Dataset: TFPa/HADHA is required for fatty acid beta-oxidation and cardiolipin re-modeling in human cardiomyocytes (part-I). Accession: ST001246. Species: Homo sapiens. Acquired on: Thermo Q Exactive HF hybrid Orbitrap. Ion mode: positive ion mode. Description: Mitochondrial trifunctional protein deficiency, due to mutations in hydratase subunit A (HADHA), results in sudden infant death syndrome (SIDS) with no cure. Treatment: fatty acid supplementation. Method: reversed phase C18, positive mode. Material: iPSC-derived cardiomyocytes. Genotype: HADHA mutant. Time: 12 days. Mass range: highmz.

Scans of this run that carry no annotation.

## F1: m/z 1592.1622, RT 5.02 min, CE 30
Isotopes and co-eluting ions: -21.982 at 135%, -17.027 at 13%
m/z = 86.0964 124.9999 184.0733 784.5839 808.5842 1592.1632
int = 104 53 999 80 85 63

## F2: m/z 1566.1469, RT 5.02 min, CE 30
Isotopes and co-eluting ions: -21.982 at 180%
m/z = 86.0964 124.9998 184.0733 758.5683 782.5699 784.5872 808.5834 1566.1453
int = 111 53 999 77 30 28 85 74

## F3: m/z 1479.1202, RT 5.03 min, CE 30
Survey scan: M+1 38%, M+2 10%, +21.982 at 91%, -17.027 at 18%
m/z = 86.0965 125.0000 184.0733 185.0769 304.2162 720.5522 721.5546 758.5682 759.5760 1479.1244
int = 82 37 999 84 21 57 44 42 46 85

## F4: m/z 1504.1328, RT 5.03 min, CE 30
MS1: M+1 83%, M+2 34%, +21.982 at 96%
m/z = 86.0965 125.0001 184.0733 720.5552 784.5857 1504.1265
int = 104 47 999 98 112 76

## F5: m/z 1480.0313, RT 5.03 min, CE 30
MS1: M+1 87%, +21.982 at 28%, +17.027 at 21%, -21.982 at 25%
m/z = 86.0964 95.0857 125.0004 184.0733 185.0771 304.2263 313.2730 599.5038 721.5538 722.5682 740.5246 758.5674 759.5682 760.5704
int = 91 26 25 999 112 50 146 622 59 22 29 25 66 22

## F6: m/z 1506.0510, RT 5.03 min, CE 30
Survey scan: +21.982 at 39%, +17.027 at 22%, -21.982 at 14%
m/z = 71.0855 79.0541 81.0697 83.0856 86.0964 91.0544 93.0698 95.0854 105.0700 119.0855 124.9989 184.0734 185.0771 186.0776 203.1790 304.1934 304.2324 313.2731 314.2740 339.2894 340.2922 599.5018 600.5067 625.5179 626.4156 626.5221 712.1628 1389.4066
int = 50 32 118 41 54 94 98 133 43 62 37 999 108 32 36 58 54 169 37 180 52 546 431 573 40 614 43 31

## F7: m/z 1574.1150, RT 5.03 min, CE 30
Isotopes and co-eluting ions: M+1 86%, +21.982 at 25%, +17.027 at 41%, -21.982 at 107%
m/z = 86.0965 124.9996 146.9816 184.0733 304.2011 806.5738 807.5676 808.5826 834.5916
int = 117 39 57 999 31 48 54 208 37

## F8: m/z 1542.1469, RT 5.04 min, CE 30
m/z = 86.0964 124.9998 184.0733 758.5689 784.5842 1542.1462
int = 113 57 999 73 71 42

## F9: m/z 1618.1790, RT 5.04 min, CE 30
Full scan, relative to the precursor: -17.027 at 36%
m/z = 86.0965 124.9998 184.0734 304.2257 784.5833 834.6014 1618.1796
int = 146 71 999 21 80 71 43

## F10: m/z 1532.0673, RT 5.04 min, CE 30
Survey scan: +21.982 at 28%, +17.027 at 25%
m/z = 79.0542 81.0699 83.0856 86.0964 91.0544 93.0698 95.0855 97.1012 105.0699 107.0857 109.1012 119.0857 121.1016 131.0851 133.1014 135.1170 184.0734 203.1798 265.2521 304.2014 330.2789 339.2893 625.5186 766.5540
int = 44 82 45 44 59 53 86 41 39 42 38 54 48 24 42 36 390 48 39 24 31 273 999 65

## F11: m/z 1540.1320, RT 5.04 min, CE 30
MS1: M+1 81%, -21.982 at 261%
m/z = 86.0964 124.9996 184.0733 304.2231 732.5551 758.5644 782.5650 808.5878 1540.1528
int = 124 58 999 25 56 40 50 59 52

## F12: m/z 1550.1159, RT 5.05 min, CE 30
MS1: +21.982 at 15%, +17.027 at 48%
m/z = 86.0964 124.9999 184.0733 766.5751 784.5851
int = 88 44 999 22 138

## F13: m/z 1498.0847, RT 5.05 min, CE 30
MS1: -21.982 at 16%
m/z = 86.0965 124.9997 184.0734 304.2086 732.5542 758.5700 766.5728
int = 60 36 999 34 136 65 23

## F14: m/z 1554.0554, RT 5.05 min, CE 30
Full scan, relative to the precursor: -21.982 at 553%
m/z = 81.0698 86.0963 91.0543 93.0702 95.0854 119.0855 120.9660 121.1014 124.9998 146.9816 164.0081 184.0734 185.0767 203.1789 304.2091 339.2895 340.2921 625.5179 626.5224 647.4995 648.5041 712.9747 729.4859 730.4889 745.4725 746.4806 788.5231 789.5269
int = 89 131 36 32 100 38 320 36 37 89 333 999 103 30 136 160 40 399 428 326 279 34 44 32 97 82 557 588

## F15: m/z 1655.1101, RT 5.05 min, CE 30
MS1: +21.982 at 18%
m/z = 79.0541 81.0698 83.0856 91.0542 93.0697 95.0854 97.1013 105.0697 107.0856 109.1014 119.0854 121.1014 133.1010 135.1167 184.0734 203.1794 304.2124 339.2897 625.5185 766.5457
int = 27 96 28 58 67 107 41 43 27 26 59 50 24 25 86 60 59 252 999 52

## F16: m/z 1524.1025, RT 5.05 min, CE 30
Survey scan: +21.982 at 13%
m/z = 86.0964 124.9998 184.0733 758.5692 766.5728
int = 94 49 999 131 32

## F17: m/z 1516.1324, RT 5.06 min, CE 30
m/z = 86.0964 124.9999 184.0733 732.5516 758.5684 1516.1332
int = 101 57 999 21 166 69

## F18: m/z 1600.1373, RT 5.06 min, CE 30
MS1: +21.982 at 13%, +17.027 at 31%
m/z = 86.0964 125.0000 184.0733 766.5726 834.6002
int = 100 45 999 55 156

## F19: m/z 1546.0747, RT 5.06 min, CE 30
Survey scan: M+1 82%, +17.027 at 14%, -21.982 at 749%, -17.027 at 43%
m/z = 86.0964 124.9994 146.9817 175.2822 184.0734 185.0767 186.0774 304.2187 575.5033 597.4847 687.5779 710.0984 721.4794 758.5643 780.5515 786.6016 806.5643 840.8949
int = 255 35 383 20 999 156 89 98 85 323 21 25 135 25 577 26 25 20

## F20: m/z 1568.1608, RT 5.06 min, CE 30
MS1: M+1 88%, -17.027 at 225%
m/z = 86.0964 124.9998 184.0733 784.5844 1568.1588
int = 108 53 999 248 83

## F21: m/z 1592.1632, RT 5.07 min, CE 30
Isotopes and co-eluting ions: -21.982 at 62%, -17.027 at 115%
m/z = 86.0964 124.9999 184.0733 758.5677 784.5854 808.5849 834.6078 1592.1635
int = 111 56 999 21 83 84 20 44

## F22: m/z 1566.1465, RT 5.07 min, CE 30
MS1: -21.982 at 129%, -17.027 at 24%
m/z = 86.0965 124.9998 184.0733 758.5696 808.5860 1566.1483
int = 108 57 999 93 90 64

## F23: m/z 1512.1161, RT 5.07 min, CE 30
m/z = 86.0964 124.9998 184.0733 185.0770 746.5681 747.5729 766.5775 767.5753
int = 91 53 999 59 75 68 27 31

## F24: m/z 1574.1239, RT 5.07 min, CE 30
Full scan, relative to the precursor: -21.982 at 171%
m/z = 86.0964 124.9998 184.0733 766.5739 808.5841
int = 109 52 999 79 186

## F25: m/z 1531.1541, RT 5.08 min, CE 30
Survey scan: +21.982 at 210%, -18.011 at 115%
m/z = 86.0965 124.9997 184.0733 185.0768 746.5616 747.5724 784.5837 785.5854 1531.1384
int = 101 57 999 58 56 47 57 59 70

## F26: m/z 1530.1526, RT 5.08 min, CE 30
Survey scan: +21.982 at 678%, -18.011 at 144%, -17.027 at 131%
m/z = 86.0964 124.9997 184.0733 746.5704 784.5859 1530.1455
int = 100 58 999 98 100 67

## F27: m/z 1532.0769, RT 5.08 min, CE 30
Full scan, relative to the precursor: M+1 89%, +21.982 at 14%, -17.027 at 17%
m/z = 81.0699 86.0964 91.0543 95.0856 124.9998 184.0733 339.2892 625.5186 766.5732
int = 21 100 20 25 53 999 74 235 143

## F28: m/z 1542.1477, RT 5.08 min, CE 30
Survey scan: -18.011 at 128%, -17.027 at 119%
m/z = 86.0964 124.9998 184.0733 758.5693 784.5848 1542.1470
int = 97 46 999 129 131 83

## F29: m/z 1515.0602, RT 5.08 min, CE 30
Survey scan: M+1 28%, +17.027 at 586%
m/z = 79.0542 81.0698 86.0965 91.0542 93.0697 95.0855 105.0701 119.0856 124.9998 135.1171 184.0733 185.0770 304.2074 339.2894 340.2933 364.2608 365.2646 385.2731 386.2755 625.5175 626.5215 766.5773 767.5748
int = 35 51 89 47 36 49 30 33 45 27 999 102 41 92 24 69 27 169 65 213 210 67 87

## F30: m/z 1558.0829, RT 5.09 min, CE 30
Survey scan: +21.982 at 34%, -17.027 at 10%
m/z = 81.0698 86.0964 91.0540 93.0698 95.0851 124.9998 184.0733 304.2255 339.2885 625.5182 651.5348 766.5755 792.5948
int = 30 107 31 28 40 63 999 30 67 186 298 118 69

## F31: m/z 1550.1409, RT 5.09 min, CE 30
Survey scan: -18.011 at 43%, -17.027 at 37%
m/z = 86.0964 124.9998 184.0733 766.5739 784.5845 1550.1506
int = 101 52 999 82 156 41

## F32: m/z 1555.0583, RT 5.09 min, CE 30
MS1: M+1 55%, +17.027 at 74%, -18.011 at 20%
m/z = 81.0699 83.0854 86.0965 95.0854 120.9662 124.9998 146.9817 164.0084 184.0733 185.0767 186.0775 304.2248 339.2896 340.2925 606.4924 623.4987 625.5182 626.5222 647.5012 648.5035 729.4845 730.4901 788.5399 789.5391 806.5591 807.5638 808.5889 809.5781
int = 22 21 178 47 103 47 173 122 999 115 47 47 76 38 36 22 182 179 97 132 108 75 291 284 61 42 23 23

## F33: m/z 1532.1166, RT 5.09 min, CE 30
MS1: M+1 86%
m/z = 86.0964 124.9998 184.0733 339.2893 625.5182 766.5734 784.5836
int = 93 50 999 47 172 194 22

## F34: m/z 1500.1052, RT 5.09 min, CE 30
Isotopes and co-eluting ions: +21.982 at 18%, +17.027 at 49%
m/z = 86.0964 124.9998 184.0733 716.5582 784.5843
int = 95 51 999 37 158

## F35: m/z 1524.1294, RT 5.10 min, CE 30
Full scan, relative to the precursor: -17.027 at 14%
m/z = 86.0964 124.9999 184.0733 758.5692 766.5741 1524.1371
int = 97 49 999 134 81 37

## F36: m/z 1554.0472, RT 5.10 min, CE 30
m/z = 81.0700 86.0964 93.0701 95.0855 120.9662 124.9998 146.9814 164.0087 184.0733 185.0766 186.0783 339.2885 575.5023 605.4913 623.4980 625.5176 647.5048 729.4789 746.5646 766.5660 768.5807 785.5871 786.5895 787.5927 788.5366 806.5692 808.5772
int = 32 164 26 26 38 66 98 36 999 154 67 42 82 28 25 128 70 78 27 21 23 34 29 24 206 66 32

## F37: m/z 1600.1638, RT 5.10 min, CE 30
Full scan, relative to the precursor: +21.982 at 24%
m/z = 86.0964 125.0000 184.0733 766.5758 808.5828 834.5988 1600.1586
int = 120 65 999 50 42 95 31

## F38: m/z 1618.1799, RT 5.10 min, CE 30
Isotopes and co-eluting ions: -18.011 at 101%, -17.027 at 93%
m/z = 86.0964 125.0000 184.0733 198.0887 304.2262 784.5854 834.5986 1618.1740
int = 129 56 999 23 20 72 65 54

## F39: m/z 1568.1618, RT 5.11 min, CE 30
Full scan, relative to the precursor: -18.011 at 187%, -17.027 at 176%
m/z = 86.0964 124.9998 184.0733 784.5844 1568.1642
int = 108 61 999 215 61

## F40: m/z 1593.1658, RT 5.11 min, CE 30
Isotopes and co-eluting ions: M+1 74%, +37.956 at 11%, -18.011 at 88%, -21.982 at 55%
m/z = 86.0964 124.9999 184.0733 185.0767 784.5848 785.5881 808.5847 809.5867 1593.1654
int = 92 56 999 53 59 54 55 62 59

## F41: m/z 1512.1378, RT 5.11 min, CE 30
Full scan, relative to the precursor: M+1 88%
m/z = 86.0964 124.9999 184.0733 304.2048 746.5709 766.5753 1512.1158
int = 98 49 999 26 104 68 37

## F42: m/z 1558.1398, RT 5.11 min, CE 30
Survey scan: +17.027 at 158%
m/z = 86.0964 124.9998 184.0732 185.0766 625.5208 651.5345 652.5366 766.5742 767.5796 792.5883 793.5937
int = 116 63 999 71 21 23 22 53 49 51 53

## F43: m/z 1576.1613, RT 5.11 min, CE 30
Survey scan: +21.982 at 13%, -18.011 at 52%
m/z = 86.0964 124.9998 184.0732 766.5737 784.5841 792.5891 810.6030 1576.1635
int = 108 57 999 24 86 73 33 40

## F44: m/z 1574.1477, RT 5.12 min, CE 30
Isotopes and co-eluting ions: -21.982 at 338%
m/z = 86.0964 124.9998 184.0734 304.2083 766.5714 807.5638 808.5850
int = 135 59 999 38 70 27 115

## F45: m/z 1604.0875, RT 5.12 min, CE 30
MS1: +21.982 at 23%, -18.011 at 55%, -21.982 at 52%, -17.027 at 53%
m/z = 79.0541 81.0699 83.0854 86.0964 91.0540 95.0854 124.9996 184.0733 185.0762 203.1788 304.1964 339.2872 625.4080 625.5190 653.5469 766.5652 793.5893 811.6022
int = 32 27 22 107 25 50 52 999 61 22 65 132 25 728 78 110 28 31

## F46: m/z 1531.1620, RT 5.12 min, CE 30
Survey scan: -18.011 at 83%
m/z = 86.0964 125.0002 184.0733 185.0767 304.2010 575.5021 576.5062 746.5651 747.5714 784.5847 785.5930
int = 91 47 999 59 28 137 107 43 39 47 41

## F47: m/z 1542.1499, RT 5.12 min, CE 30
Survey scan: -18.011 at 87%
m/z = 86.0964 124.9998 184.0733 758.5711 784.5842 1542.1407
int = 90 48 999 89 79 56

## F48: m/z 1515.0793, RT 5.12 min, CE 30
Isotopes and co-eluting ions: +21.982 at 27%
m/z = 86.0965 91.0544 125.0002 184.0733 185.0766 247.3767 304.2155 385.2727 493.8274 625.5169 626.5200 766.5679 767.5825 1082.1887
int = 104 20 26 999 98 23 85 109 21 106 86 97 131 20

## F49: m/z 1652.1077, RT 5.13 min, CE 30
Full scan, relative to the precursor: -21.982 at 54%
m/z = 71.0857 72.6138 79.0544 81.0699 85.1012 86.0964 91.0543 93.0700 95.0856 97.1015 105.0698 107.0858 119.0854 184.0732 207.9989 304.2183 341.3045 376.2845 384.1193 568.5849 629.5491 653.5495 710.1000 792.5807 814.5543 1270.5674 1406.3914 1447.7681
int = 75 21 79 111 36 31 89 24 130 23 36 31 28 343 41 89 99 21 21 24 872 999 28 23 42 22 22 22

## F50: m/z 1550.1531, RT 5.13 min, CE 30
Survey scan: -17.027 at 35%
m/z = 86.0964 124.9997 184.0733 185.0769 766.5737 784.5884 785.5885
int = 106 62 999 60 27 38 35

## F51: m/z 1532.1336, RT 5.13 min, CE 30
m/z = 86.0964 124.9997 184.0733 575.5027 576.5038 625.5200 766.5726 784.5826
int = 98 52 999 27 34 20 102 67
